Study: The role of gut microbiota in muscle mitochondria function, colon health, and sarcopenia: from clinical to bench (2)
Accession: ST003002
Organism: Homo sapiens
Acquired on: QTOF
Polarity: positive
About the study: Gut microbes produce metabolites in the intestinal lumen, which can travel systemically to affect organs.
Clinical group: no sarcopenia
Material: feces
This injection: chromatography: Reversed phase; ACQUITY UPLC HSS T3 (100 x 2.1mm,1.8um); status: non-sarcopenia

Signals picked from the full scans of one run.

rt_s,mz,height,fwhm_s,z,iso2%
492,333.203,9.7e2,7,-,-
492,95.086,3.1e2,10,-,-
493,317.269,1.5e3,3,1,-
493,299.258,5.9e2,4,-,-
493,263.237,4.9e2,3,-,-
493,209.154,2.6e2,2,-,-
493,281.247,1.6e3,5,-,-
493,309.205,5.4e2,6,-,-
494,279.232,1.2e3,6,-,-
494,319.224,9.9e2,22,-,-
494,346.258,4.0e2,6,-,-
495,297.242,1.7e3,8,1,-
495,315.253,9.6e2,2,-,-
495,498.425,1.0e3,4,-,-
495,418.388,4.6e2,3,-,-
496,892.548,1.5e3,2,-,-
496,351.253,1.4e3,3,-,-
496,500.259,1.1e3,2,-,-
496,334.141,4.9e2,2,-,-
496,504.389,6.4e2,2,-,-
497,416.285,1.7e3,5,1,-
498,339.268,1.2e3,5,-,-
498,841.509,3.4e2,2,-,-
498,375.289,1.2e3,5,-,-
498,889.485,7.2e2,4,1,-
498,478.293,3.7e2,2,-,-
498,490.247,3.4e2,5,-,-
501,783.575,1.5e3,3,1,-
501,449.335,8.8e2,3,-,-
501,547.359,4.9e2,4,-,-
501,501.317,3.4e2,7,-,-
501,476.306,1.3e3,3,-,-
501,898.679,8.7e2,2,-,-
501,477.313,7.5e2,3,-,-
501,373.274,7.0e2,3,-,-
501,830.641,5.6e2,3,1,-
501,355.263,4.3e2,2,-,-
501,851.615,3.2e2,2,-,-
501,519.328,3.1e2,2,-,-
501,429.309,2.8e2,2,-,-
502,442.352,1.1e3,7,1,-
502,897.675,8.4e2,2,-,-
502,623.310,5.6e2,2,-,-
502,491.279,5.4e2,2,-,-
502,392.219,4.2e2,2,-,-
502,407.326,3.0e2,2,-,-
502,227.070,4.7e2,3,-,-
502,472.339,4.5e2,6,-,-
503,627.341,6.2e2,2,-,-
503,135.044,5.6e2,2,-,-
504,631.373,1.3e3,2,1,-
505,369.263,5.7e2,2,-,-
505,386.289,5.0e2,2,-,-
506,277.216,4.2e2,7,-,-
507,398.325,4.3e2,17,-,-
507,291.194,3.3e2,3,-,-
507,436.341,3.2e2,2,-,-
507,466.353,3.1e2,3,-,-
507,385.342,1.5e3,3,1,-
507,314.269,8.0e2,31,-,-
508,355.284,1.0e3,3,-,-
508,356.352,6.7e2,4,-,-
508,395.277,5.8e2,3,-,-
509,397.310,1.1e3,3,-,-
510,901.673,1.6e3,2,1,-
510,415.320,1.3e3,3,-,-
510,473.324,9.7e2,4,-,-
510,372.253,5.7e2,3,-,-
510,923.654,4.5e2,2,-,-
510,262.981,3.7e2,14,-,-
510,507.226,3.4e2,2,-,-
510,524.441,4.8e2,5,-,-
511,157.974,5.9e2,52,-,-
511,415.211,1.2e3,3,-,-
511,101.950,8.4e2,28,-,-
511,157.018,5.8e2,26,-,-
511,466.352,3.4e2,2,-,-
511,321.240,3.4e2,27,-,-
511,229.142,2.9e2,6,-,-
511,320.228,2.9e2,3,-,-
512,437.193,4.5e2,2,-,-
512,571.279,4.3e2,2,-,-
512,140.002,1.4e3,27,-,-
512,506.383,7.5e2,4,-,-
512,541.280,4.3e2,5,-,-
513,351.253,1.6e3,4,1,-
513,180.978,9.4e2,26,-,-
513,81.070,3.3e2,4,-,-
514,391.245,1.3e3,4,-,-
514,280.263,6.7e2,5,-,-
514,256.964,8.1e2,22,-,-
515,457.331,4.3e2,16,-,-
515,297.242,1.5e3,43,-,-
515,325.237,7.4e2,3,-,-
515,515.333,5.7e2,14,-,-
515,142.976,4.7e2,30,-,-
516,475.341,4.4e2,15,-,-
517,334.207,6.9e2,6,-,-
517,454.388,6.5e2,4,-,-
517,335.219,3.8e2,15,-,-
518,535.258,2.6e2,4,-,-
518,394.235,1.6e3,3,1,-
518,396.251,9.9e2,3,-,-
518,245.151,7.6e2,3,-,-
518,337.235,6.7e2,27,-,-
518,104.993,5.6e2,23,-,-
519,372.253,1.3e3,4,-,-
519,395.277,4.4e2,7,-,-
519,219.174,4.5e2,2,-,-
519,351.214,3.7e2,4,-,-
519,81.070,2.9e2,11,-,-
520,315.193,1.1e3,4,-,-
520,275.200,9.8e2,7,-,-
520,307.226,9.1e2,4,-,-
520,328.248,8.8e2,7,-,-
520,444.367,8.3e2,8,-,-
520,124.024,6.6e2,28,-,-
520,417.296,4.9e2,2,-,-
520,555.227,4.7e2,3,-,-
520,107.967,4.1e2,26,-,-
520,311.222,1.3e3,6,1,-
520,347.219,6.8e2,6,-,-
520,335.192,3.5e2,3,-,-
520,89.060,2.7e2,4,-,-
521,476.275,4.9e2,3,-,-
521,465.329,3.8e2,2,-,-
521,454.292,1.4e3,3,1,-
521,94.041,4.2e2,66,-,-
522,289.216,3.4e2,3,-,-
522,376.320,4.0e2,2,-,-
522,298.246,3.7e2,25,-,-
522,291.193,3.1e2,6,-,-
523,280.235,2.9e2,4,-,-
523,600.416,5.8e2,20,-,-
523,468.369,3.1e2,9,-,-
524,441.335,4.2e2,38,-,-
524,353.268,4.2e2,2,-,-
525,352.188,7.4e2,2,-,-
525,296.259,6.7e2,3,-,-
525,340.284,4.9e2,3,-,-
525,262.981,3.0e2,5,-,-
525,309.205,2.9e2,8,-,-
526,380.277,4.1e2,2,-,-
526,411.358,1.0e3,7,1,-
526,459.347,3.9e2,29,-,-
526,358.295,3.8e2,2,-,-
526,601.420,3.1e2,5,-,-
527,344.280,1.1e3,3,-,-
527,349.234,5.7e2,5,-,-
527,496.338,4.7e2,5,-,-
527,309.242,4.2e2,2,-,-
527,472.341,3.6e2,7,-,-
527,442.350,2.9e2,5,-,-
527,317.207,4.4e2,2,-,-
528,381.347,5.5e2,5,-,-
528,228.129,4.8e2,51,-,-
529,332.222,4.8e2,2,-,-
529,412.343,3.7e2,6,-,-
529,471.329,2.9e2,18,-,-
530,591.316,3.0e2,11,-,-
530,362.172,5.2e2,3,-,-
531,443.352,8.6e2,20,-,-
531,95.086,3.1e2,10,-,-
532,381.275,2.3e2,3,-,-
533,393.260,6.6e2,4,-,-
533,470.384,4.7e2,8,-,-
533,426.347,3.7e2,6,-,-
533,535.258,1.3e3,3,1,-
533,454.389,1.1e3,3,-,-
533,332.280,4.2e2,38,-,-
534,464.337,4.1e2,3,-,-
535,296.258,1.1e3,7,-,-
536,457.331,6.8e2,4,-,-
536,475.342,5.5e2,5,-,-
537,501.225,5.5e2,25,-,-
537,329.266,4.9e2,2,-,-
537,515.334,4.3e2,3,-,-
537,275.200,4.2e2,3,-,-
537,81.070,3.7e2,12,-,-
537,328.248,1.3e3,4,-,-
537,494.383,4.7e2,8,-,-
537,165.090,2.4e2,3,-,-
538,293.211,1.3e3,4,-,-
538,311.221,1.1e3,4,-,-
538,474.358,4.0e2,2,-,-
538,157.018,3.2e2,15,-,-
538,735.397,3.2e2,3,-,-
539,499.375,3.7e2,4,-,-
539,95.085,2.7e2,4,-,-
539,480.307,3.0e2,2,-,-
540,280.235,2.8e2,2,-,-
541,367.284,1.4e3,6,1,-
541,322.272,4.9e2,2,-,-
541,300.290,4.7e2,2,-,-
541,163.133,4.3e2,48,-,-
541,372.310,8.0e2,3,-,-
541,354.300,6.7e2,3,-,-
541,394.292,4.8e2,3,-,-
541,389.265,4.4e2,5,-,-
542,356.278,4.4e2,2,-,-
542,717.387,3.7e2,4,-,-
542,579.284,2.8e2,5,-,-
542,581.276,4.8e2,3,-,-
543,685.324,5.8e2,3,-,-
543,452.321,5.5e2,14,-,-
544,457.278,4.1e2,10,-,-
545,333.175,5.9e2,5,-,-
546,339.191,8.8e2,4,-,-
547,827.318,7.7e2,3,1,88
547,593.261,7.1e2,2,-,-
548,431.311,6.7e2,6,-,-
548,441.372,2.8e2,3,-,-
549,179.143,9.3e2,3,-,-
549,296.258,5.5e2,3,-,-
549,180.978,5.3e2,16,-,-
549,453.293,4.3e2,5,-,-
549,431.288,4.4e2,3,-,-
549,142.976,3.9e2,18,-,-
550,409.305,5.7e2,3,-,-
550,526.455,3.6e2,4,-,-
550,349.234,2.8e2,2,-,-
550,354.206,5.2e2,2,-,-
550,229.142,2.7e2,4,-,-
551,104.993,5.2e2,8,-,-
552,552.399,4.6e2,3,-,-
553,576.401,7.9e2,4,1,-
553,574.380,4.3e2,4,-,-
553,272.259,1.6e3,3,-,-
553,351.251,6.1e2,4,-,-
554,343.222,1.2e3,3,-,-
554,337.205,7.1e2,7,-,-
554,165.091,4.4e2,6,-,-
554,380.316,3.6e2,2,-,-
554,398.327,2.9e2,2,-,-
554,461.362,5.7e2,8,-,-
554,383.279,4.9e2,2,-,-
554,641.470,4.2e2,3,-,-
555,598.381,8.0e2,4,-,-
555,420.308,6.9e2,2,-,-
555,365.194,4.2e2,5,-,-
555,619.477,3.7e2,3,-,-
555,321.240,1.4e3,3,-,-
555,357.300,5.2e2,3,-,-
556,635.454,1.1e3,4,1,-
556,263.237,7.2e2,4,-,-
556,575.389,4.6e2,2,-,-
556,529.349,4.3e2,4,-,-
556,335.218,3.2e2,10,-,-
556,591.316,3.2e2,5,-,-
556,549.373,3.1e2,3,-,-
556,505.349,2.9e2,2,-,-
556,372.287,8.7e2,3,-,-
556,517.332,6.4e2,3,-,-
556,503.334,5.6e2,5,-,-
556,547.359,3.9e2,3,-,-
556,477.317,3.1e2,3,-,-
556,351.214,2.4e2,2,-,-
557,344.256,1.0e3,3,-,-
557,392.277,7.7e2,3,-,-
557,355.177,5.3e2,5,-,-
557,453.293,5.1e2,2,-,-
557,531.363,4.4e2,4,-,-
557,452.373,3.6e2,6,-,-
557,95.085,2.6e2,4,-,-
557,350.305,7.7e2,4,-,-
557,499.374,7.5e2,7,1,-
557,352.246,5.3e2,4,-,-
557,506.404,3.2e2,3,-,-
557,450.264,2.9e2,2,-,-
558,130.108,6.2e2,43,-,-
558,370.294,4.8e2,2,-,-
558,356.222,8.2e2,3,-,-
558,320.256,8.1e2,3,-,-
558,344.279,7.8e2,4,-,-
558,457.282,2.8e2,5,-,-
559,330.264,1.4e3,4,-,-
559,349.234,9.2e2,4,-,-
559,298.274,8.9e2,3,-,-
559,549.272,7.6e2,3,-,-
559,441.371,3.3e2,5,-,-
559,223.169,2.7e2,6,-,-
560,87.044,1.6e3,26,-,-
560,205.143,7.4e2,25,-,-
560,320.228,3.0e2,3,-,-
560,101.950,5.0e2,23,-,-
561,346.274,1.2e3,3,-,-
561,157.018,2.7e2,13,-,-
561,427.282,8.0e2,4,-,-
561,405.300,6.6e2,4,-,-
561,428.283,4.8e2,4,-,-
561,163.133,4.6e2,25,-,-
562,581.275,8.7e2,3,1,-
562,532.336,8.1e2,4,-,-
562,422.326,3.9e2,2,-,-
563,124.024,4.8e2,24,-,-
563,470.384,4.1e2,7,-,-
563,445.331,5.7e2,20,-,-
563,457.331,4.3e2,3,-,-
563,395.276,4.1e2,3,-,-
564,497.324,1.1e3,3,-,-
564,298.274,4.5e2,2,-,-
564,320.255,3.9e2,3,-,-
564,157.974,3.8e2,18,-,-
565,351.251,3.8e2,3,-,-
565,107.967,5.6e2,26,-,-
565,142.976,2.8e2,4,-,-
566,687.435,1.7e3,2,1,-
566,402.274,4.1e2,2,-,-
566,482.404,2.7e2,6,-,-
566,333.203,2.6e2,3,-,-
566,349.235,1.1e3,4,-,-
567,322.273,3.2e2,2,-,-
567,375.251,1.5e3,4,-,-
567,353.268,1.4e3,3,1,-
567,335.258,6.2e2,4,-,-
567,529.889,4.5e2,79,-,-
568,104.993,7.8e2,23,-,-
568,223.169,7.2e2,4,-,-
569,452.321,4.0e2,14,-,-
569,320.255,4.5e2,3,-,-
570,180.978,5.4e2,17,-,-
570,280.263,5.4e2,2,-,-
570,433.331,4.2e2,2,-,-
570,80.948,3.7e2,20,-,-
570,335.219,3.3e2,11,-,-
570,461.361,3.4e2,3,-,-
570,293.211,2.4e2,3,-,-
570,443.351,9.0e2,7,-,-
571,395.276,7.9e2,3,-,-
571,441.335,4.2e2,8,-,-
571,459.345,3.0e2,5,-,-
571,501.354,1.2e3,6,1,-
572,314.268,8.2e2,5,-,-
572,94.041,4.0e2,26,-,-
572,333.203,3.2e2,6,-,-
573,570.915,2.7e2,3,-,-
573,301.141,8.1e2,5,-,-
574,338.317,7.0e2,7,-,-
574,382.340,3.4e2,4,-,-
574,499.339,3.0e2,4,-,-
574,250.217,1.3e3,3,-,-
574,149.023,9.9e2,4,-,-
574,431.315,8.8e2,3,-,-
575,279.158,5.0e2,5,-,-
575,413.373,4.2e2,4,-,-
575,452.333,3.7e2,3,-,-
575,229.141,3.4e2,10,-,-
576,528.400,1.7e3,4,1,-
577,499.375,9.2e2,4,1,-
577,422.323,5.2e2,2,-,-
577,388.357,4.8e2,15,-,-
577,251.237,4.2e2,2,-,-
577,335.194,5.9e2,4,-,-
577,615.457,3.8e2,3,-,-
577,481.292,3.2e2,4,-,-
578,735.397,1.1e3,3,1,41
578,717.387,9.7e2,4,1,43
578,637.439,6.4e2,3,-,-
578,757.379,3.6e2,2,-,-
578,429.309,5.8e2,4,-,-
578,286.274,4.0e2,2,-,-
578,229.141,3.0e2,4,-,-
579,407.326,5.5e2,3,-,-
579,252.232,1.0e3,3,-,-
580,351.250,7.5e2,3,-,-
581,719.402,8.4e2,3,1,-
581,610.183,2.9e2,3,-,-
581,570.457,2.8e2,3,-,-
581,615.459,3.8e2,2,-,-
582,353.266,7.9e2,4,-,-
582,517.350,3.9e2,2,-,-
582,431.315,2.9e2,6,-,-
582,331.284,7.7e2,3,-,-
582,602.415,7.5e2,3,-,-
582,501.354,4.3e2,3,-,-
582,441.334,3.7e2,2,-,-
582,526.431,2.5e2,4,-,-
583,505.348,6.3e2,9,-,-
583,531.365,5.2e2,20,-,-
583,532.336,4.4e2,4,-,-
583,371.258,6.9e2,3,-,-
583,393.240,5.1e2,2,-,-
583,560.368,4.0e2,4,-,-
584,471.346,8.6e2,3,-,-
584,869.625,7.8e2,2,1,-
584,457.328,6.1e2,3,-,-
584,512.370,5.0e2,2,-,-
584,493.328,5.0e2,3,-,-
584,434.294,1.5e3,3,1,-
584,341.283,1.2e3,2,-,-
584,587.436,6.7e2,2,2,-
584,413.373,3.2e2,2,-,-
585,472.249,5.3e2,3,-,-
585,382.235,6.3e2,3,-,-
586,562.381,1.2e3,3,-,-
586,897.490,1.1e3,4,1,-
586,521.193,6.9e2,4,-,-
586,476.344,5.5e2,9,-,-
586,520.369,4.2e2,4,-,-
586,557.380,3.9e2,12,-,-
